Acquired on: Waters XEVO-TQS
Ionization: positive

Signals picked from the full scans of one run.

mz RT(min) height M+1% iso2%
194.773 3.45 2.7e6 - -
55.999 3.45 2.4e6 - -
233.642 3.45 2.3e6 - -
194.517 3.45 2.2e6 - -
234.923 3.45 2.0e6 - -
111.011 3.48 1.2e7 - -
222.500 3.48 2.7e6 - -
118.312 3.48 2.2e6 - -
98.075 3.48 1.6e6 - -
153.021 3.52 4.9e6 - -
152.701 3.52 3.2e6 - -
153.918 3.52 3.2e6 - -
153.982 3.52 2.9e6 - -
179.212 3.52 2.4e6 - -
83.025 3.52 2.4e6 - -
220.643 3.52 2.2e6 - -
111.203 3.55 1.2e7 - -
113.381 3.55 3.8e6 - -
235.563 3.55 3.0e6 - -
87.636 3.55 3.0e6 - -
293.192 3.55 2.4e6 - -
292.615 3.55 2.0e6 - -
176.651 3.55 1.8e6 - -
295.881 3.55 1.7e6 - -
111.267 3.59 1.1e7 - -
110.947 3.59 1.1e7 - -
111.396 3.59 8.2e6 - -
111.588 3.59 5.4e6 - -
111.716 3.59 5.2e6 - -
111.652 3.59 4.8e6 - -
154.110 3.59 4.1e6 - -
194.901 3.59 2.8e6 - -
223.140 3.59 2.7e6 - -
110.883 3.62 8.4e6 - -
149.883 3.62 5.9e6 - -
128.110 3.62 5.8e6 - -
154.878 3.62 3.5e6 - -
129.647 3.62 3.4e6 - -
101.277 3.62 3.3e6 - -
129.903 3.62 2.7e6 - -
122.154 3.62 2.6e6 - -
148.923 3.62 2.5e6 - -
181.005 3.62 1.7e6 - -
130.672 3.65 1.1e7 - -
176.779 3.65 2.7e6 - -
220.707 3.65 2.7e6 - -
222.564 3.65 2.4e6 - -
150.716 3.65 2.4e6 - -
222.628 3.65 2.2e6 - -
139.957 3.65 1.9e6 - -
194.645 3.65 1.6e6 - -
131.248 3.69 1.7e7 - -
110.755 3.69 1.0e7 - -
110.819 3.69 9.9e6 - -
113.253 3.69 5.0e6 - -
131.504 3.69 3.8e6 - -
216.801 3.69 2.6e6 - -
149.243 3.69 2.5e6 - -
55.743 3.69 1.6e6 - -
295.561 3.69 1.6e6 - -
125.869 3.72 9.4e6 - -
125.805 3.72 9.0e6 - -
125.933 3.72 7.3e6 - -
126.061 3.72 6.8e6 - -
153.085 3.72 5.9e6 - -
130.095 3.72 3.6e6 - -
125.548 3.72 3.3e6 - -
134.130 3.72 3.1e6 - -
153.854 3.72 2.9e6 - -
292.744 3.72 2.8e6 - -
216.737 3.72 2.3e6 - -
130.864 3.76 1.3e7 - -
131.376 3.76 1.2e7 - -
238.829 3.76 3.6e6 - -
222.756 3.76 3.5e6 - -
223.076 3.76 3.4e6 - -
221.219 3.76 2.9e6 - -
121.898 3.76 2.8e6 - -
178.956 3.76 2.0e6 - -
145.849 3.76 1.9e6 - -
131.184 3.79 1.9e7 - -
131.056 3.79 1.8e7 - -
130.928 3.79 1.7e7 - -
130.800 3.79 1.7e7 - -
131.120 3.79 1.7e7 - -
130.992 3.79 1.5e7 - -
126.125 3.79 6.7e6 - -
86.612 3.79 6.2e6 - -
126.253 3.79 5.6e6 - -
127.918 3.79 5.0e6 - -
127.854 3.79 4.9e6 - -
88.085 3.79 3.2e6 - -
118.376 3.79 3.1e6 - -
216.993 3.79 3.0e6 - -
154.046 3.79 2.9e6 - -
150.908 3.79 2.5e6 - -
88.341 3.79 2.5e6 - -
150.780 3.79 2.4e6 - -
233.642 3.79 1.6e6 - -
128.046 3.82 6.9e6 - -
